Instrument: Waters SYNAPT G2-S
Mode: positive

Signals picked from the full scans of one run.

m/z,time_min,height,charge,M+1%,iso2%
525.3142,8.11,1.9e4,3,70,-
568.8741,8.11,1.8e4,-,-,-
612.8994,8.11,1.4e4,2,65,-
634.9126,8.11,1.3e4,2,62,-
754.9653,8.11,1.3e4,-,-,-
539.9890,8.11,1.2e4,3,95,-
554.6625,8.11,9.4e3,3,83,-
626.3978,8.11,8.1e3,-,-,-
604.3892,8.11,7.5e3,-,-,-
626.9080,8.11,7.1e3,-,-,-
599.3623,8.11,5.8e3,-,-,-
798.9922,8.11,5.1e3,2,80,-
762.4552,8.11,3.6e3,-,-,-
530.6414,8.11,3.6e3,-,-,-
527.3263,8.17,1.3e5,2,55,-
549.3384,8.17,1.2e5,2,51,-
571.3522,8.17,8.7e4,2,58,-
688.4248,8.17,5.7e4,2,75,-
710.4377,8.17,4.1e4,2,77,-
481.2886,8.17,2.9e4,3,68,-
466.6132,8.17,2.6e4,3,70,-
732.4508,8.17,2.4e4,2,74,-
495.9636,8.17,2.3e4,3,73,-
574.0120,8.17,1.6e4,3,85,-
588.6853,8.17,1.3e4,3,86,-
538.3457,8.17,1.1e4,-,-,-
603.3616,8.17,9.9e3,3,94,-
708.4583,8.17,8.9e3,-,-,-
729.9723,8.17,8.1e3,-,-,-
699.4468,8.17,7.0e3,-,-,-
618.0357,8.17,6.2e3,3,104,-
633.0455,8.17,4.6e3,-,-,-
721.4602,8.17,4.4e3,-,-,-
622.3863,8.25,1.5e5,2,63,-
483.3008,8.25,1.4e5,2,49,-
505.3132,8.25,1.2e5,2,48,-
644.3992,8.25,1.1e5,2,69,-
666.4120,8.25,6.5e4,2,70,-
619.9081,8.25,3.4e4,-,-,-
529.9856,8.25,3.1e4,3,89,-
